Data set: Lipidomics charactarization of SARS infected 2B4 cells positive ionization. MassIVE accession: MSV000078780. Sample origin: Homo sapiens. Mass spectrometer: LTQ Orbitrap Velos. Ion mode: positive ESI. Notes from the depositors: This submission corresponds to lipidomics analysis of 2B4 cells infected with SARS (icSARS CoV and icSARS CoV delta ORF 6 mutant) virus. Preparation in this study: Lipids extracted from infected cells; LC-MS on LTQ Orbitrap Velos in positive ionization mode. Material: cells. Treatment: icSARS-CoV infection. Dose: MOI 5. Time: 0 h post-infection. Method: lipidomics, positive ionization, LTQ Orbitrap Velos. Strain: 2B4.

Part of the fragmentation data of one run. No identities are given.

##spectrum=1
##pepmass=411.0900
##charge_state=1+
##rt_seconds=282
m/z          相対強度
261.1725     93
274.9631     149
297.0490     90
367.0403     117
369.1355     344
374.8553     150
381.0050     79
393.2021     999
394.1202     351
402.0718     95

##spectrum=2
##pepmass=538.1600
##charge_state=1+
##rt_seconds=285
m/z          相対強度
281.0036     73
282.0144     36
283.0284     90
505.1050     337
520.3554     137
521.1482     999

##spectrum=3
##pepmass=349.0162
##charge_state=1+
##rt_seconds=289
m/z          相対強度
233.0459     89
247.1915     105
261.0646     75
279.2391     61
304.9968     497
319.1525     139
331.0906     999
331.9888     131
340.0670     536
340.8238     161

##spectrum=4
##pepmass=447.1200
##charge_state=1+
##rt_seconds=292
m/z          相対強度
174.9088     53
310.9626     26
343.0596     50
417.2229     109
428.2315     26
429.1760     261
430.2327     126
431.0950     999
438.0096     31
439.0192     31

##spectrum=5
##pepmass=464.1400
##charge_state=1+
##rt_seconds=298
m/z          相対強度
397.8486     70
420.0703     106
429.1849     237
434.1268     63
446.1714     909
447.1024     999
453.0276     72
455.0919     106
458.0488     141
458.7372     87

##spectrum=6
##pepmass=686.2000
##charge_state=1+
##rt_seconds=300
m/z          相対強度
341.0485     97
343.0706     101
355.0369     137
356.1277     86
357.0291     127
429.0621     500
430.1890     386
431.0798     999
668.3459     108
674.9428     67

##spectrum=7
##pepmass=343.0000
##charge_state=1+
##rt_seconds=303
m/z          相対強度
240.1531     246
243.1617     128
296.2136     103
297.1819     106
307.1021     70
313.0677     233
324.1267     148
325.1554     764
326.1151     264
326.9575     999

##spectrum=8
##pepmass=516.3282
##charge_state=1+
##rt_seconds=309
m/z          相対強度
379.9562     413
429.1783     90
431.0016     352
456.1922     80
473.2070     134
481.2103     256
486.3883     92
498.1067     550
499.2614     999
507.1528     169

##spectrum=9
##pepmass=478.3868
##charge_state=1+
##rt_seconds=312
m/z          相対強度
383.8549     76
384.8856     23
418.8615     57
436.8420     999
437.8446     191
454.8260     158
455.8495     37
461.8798     260

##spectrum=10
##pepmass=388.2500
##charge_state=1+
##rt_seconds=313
m/z          相対強度
274.0875     33
293.8510     85
294.8872     64
328.0117     53
346.9657     329
347.8430     292
364.9873     33
365.8526     47
370.0431     184
371.1758     999

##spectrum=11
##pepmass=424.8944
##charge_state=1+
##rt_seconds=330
m/z          相対強度
158.8879     999
311.0508     87
330.8229     102
383.8534     84
389.1051     30
395.0663     26
406.0554     128
407.0717     242
408.1341     67
415.7737     52

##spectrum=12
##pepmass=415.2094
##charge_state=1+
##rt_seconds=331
m/z          相対強度
91.0645      34
119.0563     999
127.0411     66
133.0428     63
277.0610     59
295.0640     258
327.1095     35
397.1596     148
398.0562     85
406.4142     49

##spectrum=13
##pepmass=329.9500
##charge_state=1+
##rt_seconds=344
m/z          相対強度
163.0807     57
229.1751     39
254.0979     66
288.9157     457
295.1640     40
306.9967     47
311.2362     348
312.0771     999
313.0128     236
320.8776     72

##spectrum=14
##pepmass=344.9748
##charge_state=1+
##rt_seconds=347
m/z          相対強度
173.0465     50
250.8756     135
285.1837     53
299.1612     57
304.0085     44
309.1585     41
326.1009     206
327.0964     999
328.1301     203
328.9287     151

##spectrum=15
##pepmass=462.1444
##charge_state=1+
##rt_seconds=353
m/z          相対強度
348.0083     84
367.8537     398
368.9781     67
402.9094     65
420.8022     276
427.1411     78
444.1597     483
445.0276     999
445.7730     68
453.3510     72

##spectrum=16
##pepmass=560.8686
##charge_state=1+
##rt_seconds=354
m/z          相対強度
158.8815     999
424.8730     140
447.0654     282
449.1841     138
466.8743     255
525.1758     179
531.2559     140
543.1691     592
544.1115     325
552.1185     227

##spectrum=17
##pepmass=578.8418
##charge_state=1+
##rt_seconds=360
m/z          相対強度
159.0249     435
465.1096     219
543.1790     148
544.2614     157
560.3862     263
561.2017     999
562.0314     460
563.1179     143
569.7587     233
570.5593     153

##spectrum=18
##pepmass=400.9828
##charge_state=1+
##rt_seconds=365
m/z          相対強度
299.2067     143
301.1591     120
306.9133     136
355.1366     109
360.0154     144
371.0602     240
383.0843     999
384.0771     348
385.9227     162
391.7318     123

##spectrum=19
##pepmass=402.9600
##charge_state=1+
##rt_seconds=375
m/z          相対強度
283.2929     215
288.9388     265
308.8804     460
357.2487     143
359.1548     143
362.0570     244
384.1835     183
385.1441     999
385.9878     575
388.0108     288

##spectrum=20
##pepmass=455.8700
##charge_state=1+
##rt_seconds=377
m/z          相対強度
342.0184     76
361.8486     153
395.1969     181
414.9458     96
425.2201     264
426.2965     88
437.2972     149
438.2170     380
438.8718     999
447.4335     111

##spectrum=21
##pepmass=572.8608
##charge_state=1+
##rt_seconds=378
m/z          相対強度
436.7567     99
458.9601     257
478.9120     124
529.2258     128
531.8125     201
537.2729     121
554.1768     315
555.0602     999
555.9316     470
564.0453     161

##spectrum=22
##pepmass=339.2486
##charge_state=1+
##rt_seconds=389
m/z          相対強度
165.1060     135
209.0646     60
211.1242     376
225.1235     188
269.1289     999
279.2550     86
293.1336     71
303.3215     84
321.1614     475
322.1808     158

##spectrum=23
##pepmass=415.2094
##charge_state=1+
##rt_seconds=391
m/z          相対強度
119.0197     999
126.9840     53
132.9915     46
247.0351     28
277.0620     81
279.0768     37
295.0759     280
371.1184     26
397.1306     187
398.0124     54

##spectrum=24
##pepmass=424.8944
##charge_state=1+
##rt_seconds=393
m/z          相対強度
158.8970     999
310.0576     45
311.0082     69
330.9619     101
383.9206     81
389.1599     43
406.1415     212
407.1620     513
408.1390     85
416.2413     39

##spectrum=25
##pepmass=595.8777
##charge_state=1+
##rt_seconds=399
m/z          相対強度
482.1411     70
502.1845     63
503.1237     62
551.3395     76
554.8202     945
561.3233     97
565.2790     81
572.8138     160
577.5654     325
578.7336     999

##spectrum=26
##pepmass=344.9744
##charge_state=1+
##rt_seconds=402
m/z          相対強度
250.9365     60
273.1593     42
285.1398     44
299.2187     56
309.1707     61
315.0505     44
326.0851     158
327.0964     999
328.0587     115
328.9379     144

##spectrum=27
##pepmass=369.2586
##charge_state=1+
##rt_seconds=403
m/z          相対強度
165.0822     251
195.0653     224
209.0645     237
247.2069     68
255.1036     877
277.1448     73
299.1253     999
327.0715     94
351.1695     415
352.1248     100

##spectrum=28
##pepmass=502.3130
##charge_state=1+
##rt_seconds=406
m/z          相対強度
361.2732     329
459.3560     76
460.8296     439
461.9097     272
467.2143     109
479.8438     100
484.2184     999
485.1835     912
485.8386     96
493.1493     173

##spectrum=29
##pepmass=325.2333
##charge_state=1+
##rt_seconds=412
m/z          相対強度
165.0480     60
209.0164     73
211.0787     361
233.0919     34
255.0867     999
269.0634     38
279.1555     54
290.1409     22
307.1130     124
308.1996     43

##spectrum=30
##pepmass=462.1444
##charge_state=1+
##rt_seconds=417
m/z          相対強度
367.9546     72
416.2377     54
418.1849     59
420.7041     194
426.2542     54
427.1204     166
432.2139     71
444.1920     825
445.1063     999
453.1386     90

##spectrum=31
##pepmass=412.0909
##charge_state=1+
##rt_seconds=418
m/z          相対強度
323.1566     145
329.9803     120
366.1633     85
377.2534     112
393.3560     149
394.2248     626
395.1389     637
395.9455     92
403.4746     101
412.0947     999

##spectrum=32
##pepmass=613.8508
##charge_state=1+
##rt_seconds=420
m/z          相対強度
356.0326     132
357.0674     210
358.0695     169
499.1059     119
500.0736     102
572.8274     999
590.8688     235
595.3548     257
596.1568     551
597.1394     222

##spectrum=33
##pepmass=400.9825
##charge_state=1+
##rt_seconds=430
m/z          相対強度
201.0717     102
287.0747     123
329.1501     159
355.1509     208
365.1772     129
371.1548     282
382.3792     95
383.1874     999
384.1284     198
386.0279     115

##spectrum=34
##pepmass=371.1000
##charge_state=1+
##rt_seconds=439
m/z          相対強度
241.1153     53
259.1002     137
300.2234     40
301.1986     98
325.2215     39
327.0819     41
341.1927     38
353.1949     335
354.2519     97
355.0546     999

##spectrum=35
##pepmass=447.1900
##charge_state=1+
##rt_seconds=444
m/z          相対強度
119.0849     999
120.0883     415
121.0917     100
133.0641     318
134.0675     109
149.0588     387
150.0620     237
151.0739     113
233.1492     68
361.0242     66

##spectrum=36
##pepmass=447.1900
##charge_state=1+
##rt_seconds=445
m/z          相対強度
119.0195     354
120.0972     142
279.1746     71
401.1638     108
411.2485     73
417.1843     122
429.1125     999
430.0838     276
431.0500     779
438.4963     107

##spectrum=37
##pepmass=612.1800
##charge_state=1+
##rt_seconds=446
m/z          相対強度
355.0457     649
356.0196     418
357.0240     999
357.6588     79
577.2327     100
579.1044     135
593.6276     90
594.2687     375
595.1614     390
600.7715     104

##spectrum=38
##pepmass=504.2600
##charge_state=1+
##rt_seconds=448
m/z          相対強度
119.0273     45
427.2045     80
431.1598     60
443.5125     45
445.1845     999
462.9521     63
469.2078     150
486.2051     346
487.2337     279
495.8272     75

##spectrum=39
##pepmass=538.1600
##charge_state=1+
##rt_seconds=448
m/z          相対強度
149.0441     553
281.0498     429
283.0468     473
299.0598     810
301.0573     924
417.0321     556
460.9485     999
520.0214     475
521.9161     688
522.9133     566

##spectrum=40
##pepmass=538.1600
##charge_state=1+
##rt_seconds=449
m/z          相対強度
281.0255     66
283.0319     80
477.7964     75
496.8361     110
505.0926     269
519.4688     81
520.1777     392
521.1321     999
521.9569     68
538.1559     79

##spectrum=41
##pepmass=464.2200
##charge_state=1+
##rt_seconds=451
m/z          相対強度
404.2399     47
408.2498     39
420.2126     40
422.9313     46
428.3423     47
429.2003     78
446.1656     529
447.1642     999
454.7917     93
455.8431     30

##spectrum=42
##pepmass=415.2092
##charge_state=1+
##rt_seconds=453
m/z          相対強度
119.0397     999
126.9634     71
133.0044     51
227.1307     47
247.0642     30
277.0409     84
279.0489     37
295.0616     274
397.1429     234
398.0499     52

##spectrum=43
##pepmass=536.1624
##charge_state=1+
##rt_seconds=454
m/z          相対強度
149.0439     448
167.0544     136
221.0827     106
223.0625     85
281.0495     705
299.0600     999
344.9743     291
359.0263     150
415.0337     363
520.9141     285

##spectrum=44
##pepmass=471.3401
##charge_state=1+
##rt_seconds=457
m/z          相対強度
212.1010     108
226.1138     258
228.1509     92
244.1620     77
357.0082     131
401.2271     85
411.1497     89
441.2636     306
453.2676     999
454.2608     318

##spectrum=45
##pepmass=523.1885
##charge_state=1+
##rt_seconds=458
m/z          相対強度
408.9926     78
443.1261     129
467.0901     175
479.3186     86
487.4866     67
488.1617     152
504.4097     111
505.1682     657
506.1586     999
514.1310     82

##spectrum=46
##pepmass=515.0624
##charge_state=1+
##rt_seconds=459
m/z          相対強度
267.0408     17
343.0706     44
359.0656     156
405.0258     85
421.0210     287
422.0243     25
423.0358     27
425.2252     16
455.2339     25
515.0621     999

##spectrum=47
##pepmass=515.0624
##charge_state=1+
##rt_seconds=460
m/z          相対強度
421.1221     142
455.2667     156
459.2932     168
473.8129     302
479.3520     115
485.1606     309
496.1808     181
497.2508     999
498.1137     361
506.1020     236

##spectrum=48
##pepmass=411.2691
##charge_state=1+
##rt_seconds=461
m/z          相対強度
243.1648     109
265.0866     137
297.1101     130
317.1600     152
365.2831     534
369.1283     179
375.2691     126
383.0056     119
393.1610     999
394.2301     235

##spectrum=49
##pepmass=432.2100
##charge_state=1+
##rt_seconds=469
m/z          相対強度
119.0357     770
120.0478     490
252.1179     210
279.0959     307
280.0775     499
312.2329     244
320.9074     638
322.8716     459
414.1589     999
415.2063     867

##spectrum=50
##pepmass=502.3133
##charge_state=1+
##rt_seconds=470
m/z          相対強度
361.2518     314
415.3317     118
443.1138     158
458.2852     99
459.2796     107
467.3275     168
472.2787     259
484.1785     817
485.2448     999
493.1237     102

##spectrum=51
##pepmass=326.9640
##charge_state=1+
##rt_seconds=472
m/z          相対強度
233.0795     68
250.9798     239
257.0979     94
271.0722     62
281.1182     164
291.1404     51
297.1433     45
308.1879     82
309.1234     999
309.9905     50

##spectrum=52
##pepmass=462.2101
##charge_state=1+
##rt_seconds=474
m/z          相対強度
328.2000     37
379.9988     36
382.1359     23
418.3531     23
427.1852     74
431.1981     81
444.2097     324
445.1567     999
446.0811     24
453.4007     81

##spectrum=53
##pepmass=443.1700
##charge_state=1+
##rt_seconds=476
m/z          相対強度
119.0136     672
132.9679     150
158.8770     231
279.0781     204
291.0344     134
293.1140     263
309.0549     654
413.2102     389
425.1434     999
426.1429     171

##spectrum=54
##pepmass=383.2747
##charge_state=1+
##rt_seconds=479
m/z          相対強度
165.0120     292
209.0021     254
247.0956     108
269.0993     999
291.1080     22
313.0965     483
337.1593     50
365.1259     52

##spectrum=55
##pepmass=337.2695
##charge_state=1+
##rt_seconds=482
m/z          相対強度
221.1006     96
223.0945     42
267.1603     999
281.1565     65
291.1307     85
295.0807     54
301.1392     44
309.1087     58
319.1349     525
320.1378     108

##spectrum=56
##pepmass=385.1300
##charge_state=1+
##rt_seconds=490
m/z          相対強度
165.0178     32
166.0175     23
209.0368     26
210.0365     26
220.9169     115
269.1238     66
270.1246     129
303.0005     999
314.1360     66
367.1817     56

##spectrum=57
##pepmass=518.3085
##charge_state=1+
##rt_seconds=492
m/z          相対強度
431.2307     33
442.1350     163
455.1842     34
472.1766     41
483.2772     46
488.3656     30
500.2475     205
501.0762     999
501.9644     37
509.4842     33

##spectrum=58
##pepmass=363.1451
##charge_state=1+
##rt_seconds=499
m/z          相対強度
247.0894     174
293.2038     101
307.0627     793
317.1146     146
319.1512     81
327.0065     278
335.2188     80
345.0853     999
346.1610     126
363.1457     95

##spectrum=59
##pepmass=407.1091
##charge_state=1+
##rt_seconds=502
m/z          相対強度
242.9736     58
324.9847     999
351.0980     82
361.1739     94
363.1853     56
371.2180     69
389.1654     707
390.1988     61
398.0774     151
407.1057     297

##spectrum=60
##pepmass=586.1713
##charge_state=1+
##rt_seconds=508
m/z          相対強度
492.1613     125
499.2812     104
539.7899     94
551.3611     267
556.3619     123
558.3333     91
568.2297     999
569.3351     766
576.6011     138
577.7765     143
